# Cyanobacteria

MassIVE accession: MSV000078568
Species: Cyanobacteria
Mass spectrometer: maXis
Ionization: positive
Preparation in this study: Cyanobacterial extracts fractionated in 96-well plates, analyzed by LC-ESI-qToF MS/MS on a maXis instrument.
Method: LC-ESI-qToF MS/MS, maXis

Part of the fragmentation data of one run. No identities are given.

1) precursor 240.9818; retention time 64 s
- 97.0654=7
- 118.9644=9
- 141.9699=7
- 147.0826=10
- 150.9532=6
- 162.8391=7
- 162.9747=100
- 163.0499=6
- 163.9816=6
- 164.9870=9
- 170.9763=8
- 178.9442=7
- 178.9709=6
- 180.9403=5
- 180.9857=41
- 181.0938=7
- 185.1307=6
- 190.9682=8
- 192.9867=10
- 194.9019=7
- 195.1214=6
- 198.9885=8
- 202.9519=6
- 227.9411=9
- 228.1364=9
- 239.1264=14

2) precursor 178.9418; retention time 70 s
- 101.0026=100
- 102.0023=12
- 102.9418=9
- 102.9959=7
- 107.0117=8
- 117.9333=9
- 134.9557=6
- 135.9548=7
- 136.9032=7
- 137.0034=9
- 139.0015=9
- 139.0586=10
- 147.0032=10
- 150.9490=6
- 152.9659=8
- 158.9665=10
- 159.1171=8
- 162.9743=9

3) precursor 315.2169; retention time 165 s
- 95.0465=71
- 109.1033=60
- 119.0837=89
- 124.0758=71
- 134.9981=68
- 149.1316=60
- 160.0372=94
- 162.9773=86
- 164.0756=63
- 171.1063=65
- 172.9570=62
- 188.9602=92
- 202.9943=70
- 220.0391=65
- 220.9907=65
- 224.9342=83
- 239.1232=63
- 239.1817=100
- 250.1292=70
- 255.0381=87
- 257.1496=87
- 259.1577=62
- 263.2426=63
- 267.1642=60
- 268.9401=79
- 273.0550=71
- 275.1044=81
- 276.0923=71
- 279.1330=90
- 288.9401=67
- 291.9418=63
- 297.0202=62
- 303.0876=79
- 309.0448=95
- 313.1044=81
- 313.1467=68

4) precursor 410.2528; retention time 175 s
- 100.0746=53
- 110.1055=50
- 112.0761=45
- 114.0572=43
- 151.0848=59
- 156.1010=80
- 157.1201=54
- 172.0919=54
- 181.0482=49
- 184.0680=46
- 184.0977=72
- 185.0765=45
- 185.1290=64
- 188.0722=68
- 195.1124=48
- 206.1112=47
- 235.1240=46
- 241.1530=100
- 248.9724=45
- 268.0891=55
- 272.1089=45
- 282.1939=42
- 303.6840=56
- 309.1973=50
- 316.1633=50
- 325.2159=48
- 329.1719=58
- 331.1685=50
- 336.0062=42
- 356.2125=53
- 375.1485=46
- 391.0603=44
- 392.2390=49
- 392.2695=68
- 394.2063=44
- 402.3453=46

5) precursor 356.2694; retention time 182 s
- 111.0980=59
- 121.1016=56
- 122.1331=63
- 134.9570=59
- 140.1432=65
- 147.1169=82
- 163.1038=58
- 167.1059=70
- 199.0475=69
- 200.1356=54
- 203.1085=55
- 211.0700=54
- 213.1279=63
- 215.0440=51
- 217.0859=54
- 217.1622=59
- 220.9265=55
- 222.1172=66
- 229.1573=58
- 233.0633=62
- 246.1081=68
- 259.0146=63
- 262.1340=61
- 265.1619=77
- 278.1244=100
- 279.1041=79
- 279.1706=65
- 279.1975=59
- 279.9959=65
- 294.0618=62
- 313.1565=69
- 324.1874=61
- 325.0874=66
- 327.1540=52
- 327.1972=56
- 341.2149=69

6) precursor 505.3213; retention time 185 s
- 106.0770=80
- 111.0661=70
- 135.0629=66
- 149.0563=67
- 179.0666=84
- 195.0768=64
- 225.1641=85
- 264.1831=64
- 277.1415=74
- 290.1559=64
- 297.0854=70
- 314.1599=85
- 323.1371=74
- 326.0881=89
- 356.1371=74
- 365.8245=66
- 368.1120=70
- 381.3917=66
- 385.1242=67
- 390.3284=69
- 391.2057=70
- 409.2366=75
- 413.2402=67
- 413.4425=98
- 416.9909=95
- 417.9791=66
- 420.2118=70
- 437.2173=70
- 441.2339=77
- 448.6813=97
- 478.8762=70
- 487.2790=75
- 487.3932=75
- 488.3207=75
- 502.3061=100
- 503.5220=70

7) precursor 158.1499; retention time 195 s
- 95.8634=33
- 101.0027=25
- 102.0914=100
- 103.0875=23
- 106.9999=28
- 116.0221=24
- 116.1055=25
- 117.8968=27
- 119.0645=26
- 125.0011=28
- 137.0806=25
- 137.9394=24
- 146.0011=28

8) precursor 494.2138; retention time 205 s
- 140.0650=70
- 167.0719=61
- 189.0835=56
- 191.1525=67
- 200.2082=63
- 215.0988=64
- 219.0602=70
- 226.9536=84
- 231.1403=84
- 237.1547=67
- 245.0376=56
- 257.1051=61
- 287.0995=58
- 292.9119=67
- 299.1611=75
- 337.0431=77
- 353.0045=63
- 355.8408=55
- 364.0645=58
- 369.1478=69
- 384.1799=59
- 394.1164=64
- 408.8626=58
- 417.2758=75
- 426.0396=61
- 434.1938=73
- 437.0179=56
- 450.9948=55
- 454.7260=88
- 464.2435=61
- 470.7108=86
- 474.2235=67
- 491.1955=66
- 492.2054=100
- 492.6803=66

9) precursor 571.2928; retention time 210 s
- 99.9952=22
- 139.0388=27
- 174.0339=26
- 199.0641=35
- 230.0708=28
- 265.9594=27
- 267.1714=23
- 314.1394=26
- 315.1102=25
- 318.0938=40
- 331.1007=48
- 345.2407=23
- 363.9094=24
- 364.8515=26
- 375.1992=24
- 430.8539=31
- 434.1692=41
- 441.2044=28
- 442.2156=32
- 443.1893=73
- 444.1858=42
- 451.1561=23
- 471.2201=26
- 481.0836=23
- 483.2199=100
- 484.2194=48
- 491.8068=25
- 519.9827=23
- 538.2803=23
- 545.9724=25
- 551.2819=23
- 553.3011=37
- 568.2657=48
- 569.1959=28
- 569.2735=33
- 569.3094=37

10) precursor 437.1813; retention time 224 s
- 111.0475=64
- 123.0474=57
- 161.0463=70
- 190.1279=78
- 224.1087=57
- 233.1116=52
- 262.1401=58
- 274.2145=76
- 275.1980=54
- 299.1306=52
- 300.9198=55
- 304.1217=58
- 308.0353=69
- 316.1816=64
- 318.9088=54
- 322.8661=66
- 323.0771=55
- 324.1726=58
- 333.1564=66
- 333.3235=66
- 342.1157=75
- 357.0656=66
- 357.3635=52
- 368.9763=73
- 395.1965=67
- 398.1137=64
- 399.2502=72
- 406.9219=66
- 407.1106=66
- 411.9113=96
- 416.2120=100
- 419.2220=60
- 422.2265=63
- 434.2855=60
- 435.2253=69
- 435.3038=63

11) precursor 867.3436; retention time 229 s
- 99.0383=7
- 310.2260=6
- 381.0704=7
- 437.1916=12
- 438.1904=7
- 438.9141=7
- 450.0768=5
- 450.2439=6
- 453.1706=100
- 454.1680=12
- 455.1646=10
- 456.1647=5
- 525.8866=5
- 530.8815=6
- 540.9066=6
- 595.7468=7
- 648.8420=6
- 657.3561=8
- 662.7709=7
- 679.2367=7
- 702.7464=6
- 731.8156=7
- 750.9985=6
- 792.8190=6
- 796.7521=7
- 800.8978=6
- 810.9772=6
- 821.0171=7
- 830.7745=7

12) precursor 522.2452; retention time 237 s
- 127.0512=58
- 135.0008=77
- 153.0707=78
- 155.0518=65
- 159.1025=65
- 194.0586=90
- 195.0413=85
- 264.0093=67
- 272.1292=58
- 277.1031=53
- 299.2066=60
- 315.1811=67
- 321.9907=67
- 339.1114=65
- 379.2078=68
- 379.8475=77
- 390.7937=72
- 413.2820=72
- 427.1854=65
- 457.3153=60
- 460.1969=73
- 461.1323=67
- 463.2545=90
- 479.2828=85
- 506.2873=58
- 507.2236=100
- 507.2864=62
- 508.0173=68
- 514.3212=67
- 514.3619=82
- 520.7140=87

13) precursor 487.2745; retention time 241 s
- 111.1231=66
- 133.1044=89
- 149.0275=74
- 158.9644=69
- 211.2144=69
- 222.1497=69
- 225.7684=64
- 236.0899=92
- 278.2036=72
- 282.2815=66
- 288.0891=72
- 302.9117=89
- 325.1015=64
- 341.1668=70
- 343.2063=74
- 350.8920=80
- 358.1052=66
- 365.9055=69
- 367.2658=67
- 374.1169=75
- 388.9663=72
- 394.6508=89
- 396.8838=79
- 406.3080=82
- 410.2328=82
- 413.2778=69
- 417.9152=66
- 430.9243=66
- 436.7151=70
- 441.2477=80
- 446.9390=75
- 450.7759=67
- 469.1932=87
- 484.2757=74
- 485.2879=74
- 485.3273=100

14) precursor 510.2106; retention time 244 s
- 109.0640=43
- 137.0176=45
- 151.9449=42
- 177.0487=32
- 183.0571=51
- 217.1442=48
- 230.1281=43
- 231.1769=42
- 278.2103=38
- 286.0902=59
- 291.2864=31
- 292.1770=32
- 303.1367=34
- 311.1601=35
- 327.2074=34
- 331.1975=42
- 351.2696=52
- 357.9053=39
- 369.2209=43
- 380.1808=34
- 434.1856=36
- 437.2224=40
- 444.3422=42
- 446.9260=34
- 450.9150=46
- 464.2355=34
- 467.7584=36
- 469.8828=35
- 476.1460=47
- 483.2291=35
- 492.3541=44
- 501.7427=35
- 507.2283=73
- 507.8194=48
- 508.2255=100
- 508.2833=36

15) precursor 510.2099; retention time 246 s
- 95.0467=42
- 130.0363=40
- 133.9437=40
- 137.0596=37
- 149.0639=35
- 151.0948=47
- 155.0244=87
- 159.1149=39
- 166.0063=42
- 168.0486=36
- 185.0227=42
- 197.1145=36
- 201.0317=33
- 201.1700=33
- 213.1218=33
- 241.1912=45
- 250.1040=35
- 252.9010=38
- 259.2128=42
- 265.0773=43
- 279.1702=55
- 283.1309=39
- 286.0809=78
- 288.9103=37
- 308.0659=100
- 345.2407=40
- 346.2991=35
- 350.9030=39
- 379.0758=34
- 395.3626=41
- 443.8852=48
- 458.0345=45
- 489.2768=35
- 508.1066=34
- 508.2264=44
- 508.3282=35

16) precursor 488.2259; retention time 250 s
- 54.9730=6
- 95.0468=6
- 98.0583=7
- 107.0862=7
- 115.0510=6
- 119.0537=8
- 127.0287=6
- 135.0424=6
- 137.0675=8
- 141.0020=6
- 145.0083=7
- 147.0396=5
- 155.0270=6
- 157.0282=9
- 165.0559=12
- 174.0586=6
- 183.0180=7
- 186.0475=5
- 215.1402=6
- 217.0828=6
- 244.0733=6
- 286.0842=100
- 286.1635=6
- 287.0884=24
- 288.0779=37
- 288.9173=8
- 289.0865=6
- 304.0837=7
- 309.2872=7
- 327.0530=6
- 389.8382=7
- 407.3277=6
- 411.1242=6
- 424.9260=8
- 442.1303=6
- 486.2969=7

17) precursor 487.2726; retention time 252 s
- 68.0308=7
- 107.0429=6
- 109.0267=7
- 109.0704=8
- 127.1117=6
- 137.0563=7
- 155.0218=6
- 165.0509=7
- 166.0603=6
- 177.0833=7
- 177.1628=8
- 183.0183=8
- 189.1113=6
- 200.9556=6
- 204.0340=7
- 204.1677=6
- 212.1150=6
- 226.9542=6
- 231.1015=8
- 237.1430=6
- 247.1264=7
- 277.1987=9
- 284.1638=6
- 286.0847=100
- 287.0877=22
- 288.0815=11
- 380.1851=6
- 396.2577=9
- 402.9174=6
- 416.1392=6
- 467.0747=7
- 485.3278=5
- 487.2785=20

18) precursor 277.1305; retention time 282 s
- 95.0854=80
- 107.0797=35
- 122.0997=35
- 123.1223=42
- 125.1334=41
- 147.0320=45
- 149.0175=39
- 149.1317=61
- 151.8220=39
- 156.0374=40
- 158.0420=50
- 158.9691=33
- 159.1146=39
- 177.7960=40
- 184.0032=45
- 195.0741=39
- 196.1096=56
- 198.1158=44
- 203.0823=39
- 217.0412=40
- 219.0573=36
- 224.9283=42
- 231.0616=37
- 231.1069=37
- 240.1153=54
- 244.9908=32
- 248.9468=35
- 255.1494=39
- 257.2104=33
- 263.2363=38
- 268.1412=45
- 269.9889=46
- 275.1120=100
- 275.1653=82

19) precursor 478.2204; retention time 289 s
- 264.2318=43
- 276.0726=43
- 279.1964=100
- 295.8143=47
- 306.8587=45
- 307.9160=58
- 309.0065=49
- 311.1162=58
- 331.8675=54
- 336.9225=45
- 338.0962=61
- 339.9614=60
- 342.9107=40
- 344.8926=43
- 358.3643=53
- 364.2011=48
- 395.1760=45
- 397.0495=52
- 399.1898=40
- 407.1661=47
- 407.2263=43
- 410.1553=91
- 428.2504=54
- 432.2078=43
- 434.0772=52
- 434.7160=51
- 437.6796=62
- 441.2928=42
- 442.2967=48
- 447.1989=42
- 458.0891=42
- 461.4304=44
- 463.9261=48
- 474.1844=45
- 475.1055=40
- 475.3008=60

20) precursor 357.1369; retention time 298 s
- 91.0518=49
- 140.1453=48
- 143.8854=47
- 158.9592=85
- 166.0883=53
- 172.0294=46
- 179.0749=56
- 183.0813=57
- 189.1630=43
- 220.9290=46
- 230.9076=48
- 253.1161=43
- 259.1711=44
- 274.1385=49
- 276.0663=54
- 279.1901=86
- 288.9203=46
- 289.8988=54
- 295.1749=44
- 296.9213=40
- 299.1993=45
- 308.1329=57
- 313.1857=100
- 314.1917=63
- 315.1878=41
- 316.1637=41
- 321.2444=54
- 323.0912=48
- 324.1581=48
- 333.0509=45
- 333.1963=49
- 339.1521=46
- 341.2216=40
- 341.2694=51
- 350.2061=48
- 355.1911=37

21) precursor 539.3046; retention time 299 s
- 251.1189=54
- 396.1581=53
- 399.7949=61
- 402.9008=54
- 423.3597=61
- 427.0696=74
- 450.1925=97
- 461.0932=63
- 465.7889=51
- 480.2192=49
- 480.8999=66
- 493.2464=74
- 494.2148=80
- 498.4891=64
- 500.9984=71
- 506.9316=51
- 506.9898=64
- 514.2393=64
- 516.7606=57
- 518.1732=57
- 519.0116=50
- 537.3042=100

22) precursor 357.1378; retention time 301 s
- 133.0836=53
- 168.1233=66
- 175.1366=47
- 187.1511=45
- 187.9824=60
- 206.1057=56
- 208.9383=51
- 216.0429=57
- 226.9179=56
- 226.9509=48
- 227.1278=71
- 247.1672=57
- 260.9234=57
- 267.1257=58
- 271.0891=61
- 271.1252=53
- 279.1967=39
- 286.2810=82
- 296.1707=71
- 301.1337=47
- 305.1045=55
- 307.1276=47
- 314.1866=100
- 315.1795=49
- 331.1902=64
- 332.1943=53
- 354.2998=48
- 355.0645=45
- 355.1957=94
- 355.2423=51

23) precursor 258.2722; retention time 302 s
- 104.1022=56
- 117.0944=34
- 121.1034=32
- 123.1179=35
- 149.0224=37
- 150.0835=45
- 151.0555=36
- 151.1118=48
- 162.9763=39
- 169.1259=37
- 174.9679=34
- 188.9248=31
- 190.1468=46
- 199.1677=39
- 203.0002=31
- 214.9208=32
- 215.9812=39
- 217.9688=43
- 220.0305=32
- 223.0876=45
- 239.0957=39
- 240.0846=37
- 243.0634=56
- 250.9359=34
- 256.1639=46
- 256.2691=100
- 256.2967=94

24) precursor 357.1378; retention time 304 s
- 149.0975=92
- 171.0099=58
- 172.8811=66
- 178.8988=59
- 212.0505=51
- 217.1085=51
- 242.1053=58
- 245.2212=73
- 246.9568=85
- 249.9938=55
- 259.1673=69
- 260.0940=54
- 265.2451=62
- 266.9560=62
- 274.1577=51
- 279.1861=85
- 284.1327=65
- 286.3073=65
- 288.9082=68
- 297.1882=52
- 306.9072=52
- 313.1834=59
- 314.1865=69
- 318.1691=54
- 319.0821=55
- 322.1575=61
- 326.2606=55
- 331.1786=51
- 331.2076=55
- 334.0679=100
- 335.2111=52
- 355.1425=55
- 355.1866=51
- 355.2809=46

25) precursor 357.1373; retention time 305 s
- 111.0431=57
- 113.0613=69
- 139.0473=54
- 143.8733=68
- 145.0526=77
- 220.9354=68
- 225.1672=60
- 228.8946=63
- 255.0541=72
- 259.1194=77
- 274.0558=72
- 288.9200=59
- 296.9072=69
- 313.1878=62
- 331.1319=74
- 331.1952=47
- 336.1302=71
- 337.2586=56
- 338.1876=52
- 340.3210=100
- 341.0778=62
- 349.3123=69
- 349.3755=81
- 354.1646=52
- 355.2028=68
- 355.2340=41
- 355.2716=54

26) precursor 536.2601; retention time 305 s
- 130.9591=41
- 149.1317=46
- 164.1292=43
- 185.1280=42
- 215.0404=42
- 221.0767=46
- 221.1447=43
- 259.0842=46
- 261.2221=47
- 273.2295=46
- 279.2462=47
- 303.2021=43
- 317.2542=45
- 321.2119=47
- 327.8913=41
- 341.1880=55
- 348.2701=43
- 351.1447=52
- 355.1840=51
- 356.8889=41
- 357.8370=50
- 372.2822=48
- 407.2736=58
- 419.3313=67
- 425.3015=49
- 426.2897=68
- 427.2296=49
- 462.2048=53
- 469.1533=55
- 469.1921=47
- 484.9712=49
- 488.1363=56
- 492.2297=55
- 517.1085=42
- 533.2736=48
- 534.2537=100

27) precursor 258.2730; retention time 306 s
- 103.0753=59
- 109.0992=48
- 124.1159=50
- 131.1049=50
- 163.1542=51
- 165.1303=60
- 178.9417=56
- 196.9438=52
- 197.1198=61
- 197.9674=50
- 198.9655=50
- 199.1452=51
- 201.1245=45
- 207.1770=57
- 213.0779=51
- 219.0927=72
- 223.9565=62
- 237.9185=50
- 241.2053=43
- 256.0787=72
- 256.1519=52
- 256.2722=61
- 256.3004=100

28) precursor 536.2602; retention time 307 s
- 130.0815=53
- 132.9917=56
- 149.1317=44
- 178.9683=65
- 189.0835=51
- 228.1185=52
- 247.2076=48
- 250.8917=46
- 259.0888=52
- 260.0912=75
- 260.2292=58
- 261.2061=53
- 288.9911=67
- 289.2856=52
- 301.9179=46
- 305.1772=75
- 317.2543=66
- 334.0756=62
- 353.2506=35
- 354.2509=47
- 383.9499=44
- 386.8646=52
- 399.2019=54
- 407.2706=48
- 425.2887=97
- 432.5197=61
- 439.2133=59
- 453.7208=61
- 492.1328=47
- 492.8439=57
- 494.1393=44
- 502.2952=54
- 522.2308=49
- 528.7543=58
- 534.2653=100
- 534.3941=48

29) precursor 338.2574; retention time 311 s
- 93.0392=54
- 122.0577=49
- 174.9833=47
- 230.8434=47
- 239.1875=49
- 258.2816=64
- 281.1012=54
- 293.1259=64
- 295.1876=53
- 301.2191=100
- 319.2311=51
- 320.1421=65
- 332.9336=49
- 336.2427=100

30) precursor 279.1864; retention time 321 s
- 123.1175=100
- 137.0920=89
- 145.0982=87
- 150.0104=85
- 160.1356=76
- 161.1344=73
- 172.1233=76
- 175.1549=87
- 180.9519=75
- 193.1195=76
- 219.0573=91
- 219.1752=84
- 219.9124=82
- 234.9136=80
- 238.0751=82
- 256.0818=84
- 259.0427=67
- 260.1201=76
- 263.2364=75
- 277.1432=93
- 277.1882=67
- 277.2114=69

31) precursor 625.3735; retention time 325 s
- 109.1014=42
- 158.9617=39
- 159.1374=46
- 189.0098=36
- 278.2365=41
- 301.1716=43
- 302.1844=72
- 336.1489=35
- 353.1694=45
- 371.1670=30
- 372.1559=35
- 406.8177=43
- 432.0483=36
- 434.2145=50
- 464.7372=43
- 503.1166=51
- 551.0574=46
- 551.3480=100
- 566.3408=42
- 577.3295=48
- 580.7921=63
- 581.8237=35
- 583.0677=44
- 583.3754=51
- 608.3250=34
- 623.3046=35
- 623.3785=44

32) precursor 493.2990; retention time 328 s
- 66.0056=57
- 141.0466=74
- 155.0660=57
- 171.0609=66
- 185.0766=57
- 200.1069=93
- 217.1967=59
- 232.0974=54
- 243.1161=51
- 245.0968=60
- 251.2512=59
- 263.1331=57
- 278.2163=59
- 287.1502=100
- 301.1773=75
- 322.1222=82
- 381.1977=62
- 405.0926=93
- 405.1728=56
- 406.1789=63
- 434.8738=57
- 435.2433=60
- 491.3737=69

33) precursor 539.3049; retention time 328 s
- 180.0614=3
- 183.1053=4
- 222.1491=5
- 255.2511=4
- 262.0945=4
- 279.1564=3
- 279.1941=7
- 280.1915=11
- 281.1450=3
- 294.2485=3
- 332.9450=3
- 365.2805=4
- 368.1388=3
- 425.2069=3
- 470.9482=3
- 486.4141=4
- 495.2854=4
- 496.6949=4
- 498.4973=4
- 509.2502=3
- 509.9920=3
- 519.5007=3
- 524.3657=3
- 535.0978=4
- 536.3016=5
- 537.3391=100

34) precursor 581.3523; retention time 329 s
- 147.0874=63
- 163.1134=81
- 200.0983=85
- 221.1536=69
- 251.1123=73
- 261.1191=59
- 298.1670=78
- 301.1757=41
- 305.1562=73
- 367.1772=76
- 369.1591=75
- 379.0944=73
- 381.1819=61
- 387.2122=53
- 399.1221=63
- 435.2721=69
- 437.1509=80
- 446.8874=66
- 450.1032=75
- 488.1978=69
- 539.3140=78
- 543.1244=78
- 578.4434=73
- 579.4347=100

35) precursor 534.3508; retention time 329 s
- 107.0882=26
- 109.0617=31
- 121.0574=27
- 125.0554=27
- 131.0036=25
- 133.0995=26
- 149.1316=28
- 156.0377=57
- 163.9737=25
- 170.9996=23
- 173.1037=25
- 183.1349=23
- 193.1608=32
- 203.0271=24
- 217.0353=28
- 263.2387=65
- 273.2228=23
- 277.0919=26
- 277.2188=25
- 279.1926=25
- 294.0642=27
- 311.0704=39
- 315.1873=29
- 322.2423=32
- 355.2890=26
- 363.1573=23
- 389.2625=52
- 407.2760=100
- 409.2903=25
- 425.2963=30
- 426.2849=63
- 451.1510=25
- 454.0894=31
- 491.1087=29
- 515.3571=52
- 532.3775=80

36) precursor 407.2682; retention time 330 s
- 111.0390=5
- 143.0605=7
- 163.1517=5
- 182.9951=5
- 253.0495=6
- 273.2363=5
- 278.1477=6
- 280.1085=5
- 287.1512=12
- 293.1438=8
- 296.1501=6
- 328.9845=7
- 331.1684=6
- 341.2545=5
- 348.8664=6
- 361.2676=4
- 363.1805=4
- 389.2634=3
- 390.2385=6
- 405.2621=100
- 407.2645=16

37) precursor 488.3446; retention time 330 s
- 57.9274=10
- 121.0641=18
- 133.1041=11
- 134.0957=12
- 135.0862=11
- 147.0832=13
- 159.1162=10
- 165.0909=19
- 171.0597=11
- 175.1523=10
- 176.1150=10
- 177.1100=33
- 189.1636=12
- 209.1195=8
- 233.1919=30
- 234.2020=12
- 244.7450=15
- 271.1644=11
- 287.1604=9
- 288.9308=8
- 315.1812=11
- 321.2416=22
- 359.2053=49
- 360.2086=18
- 362.2253=11
- 363.1425=12
- 399.1146=9
- 407.1664=11
- 424.9910=9
- 427.3246=13
- 433.7127=8
- 445.1604=10
- 459.1379=10
- 471.3315=100
- 472.3286=50
- 486.7526=9

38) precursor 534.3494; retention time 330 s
- 97.0596=19
- 131.0867=27
- 133.0858=25
- 142.0672=23
- 147.0297=21
- 148.0837=22
- 149.1367=20
- 155.1036=22
- 156.0394=28
- 165.1304=23
- 173.1065=24
- 189.1164=22
- 245.2287=23
- 249.0260=20
- 253.1477=20
- 259.1004=20
- 263.2359=41
- 273.2034=20
- 293.0484=21
- 301.2406=23
- 309.2342=20
- 311.2393=20
- 347.2545=19
- 355.2744=21
- 372.2629=19
- 376.1594=19
- 389.2534=20
- 390.2812=20
- 407.2781=48
- 408.2795=21
- 425.2872=100
- 470.1500=22
- 502.2642=23
- 515.3583=53
- 516.3600=21
- 532.3891=50

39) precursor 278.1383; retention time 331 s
- 79.0077=55
- 95.0836=37
- 100.9767=37
- 109.0204=37
- 116.9888=40
- 119.0145=60
- 121.0007=47
- 127.0421=44
- 131.0031=100
- 147.0310=60
- 147.1143=42
- 149.0100=37
- 152.9918=49
- 156.0346=92
- 158.9919=38
- 165.9089=41
- 168.9838=38
- 185.0308=50
- 187.0259=55
- 189.0372=46
- 204.0253=38
- 212.9794=41
- 213.1654=37
- 220.9366=47
- 230.0768=38
- 232.1219=58
- 257.1247=45
- 259.0943=50
- 263.2390=94
- 269.1333=46

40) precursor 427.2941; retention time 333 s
- 118.0652=11
- 119.9824=10
- 121.0651=27
- 131.0684=10
- 131.0899=10
- 133.0869=26
- 147.1176=9
- 148.0860=11
- 151.1557=11
- 163.1468=11
- 165.0936=35
- 165.1225=9
- 171.0986=18
- 173.1116=10
- 179.1120=10
- 191.1717=10
- 209.1165=16
- 259.0810=12
- 269.1491=9
- 272.0888=10
- 277.2152=33
- 289.1784=10
- 292.1357=11
- 315.1378=9
- 315.1798=100
- 316.1829=31
- 320.2423=10
- 321.2406=10
- 351.2379=10
- 362.2863=10
- 371.2599=33
- 372.2561=12
- 388.0043=9
- 389.2669=32
- 390.2727=19
- 408.2792=23
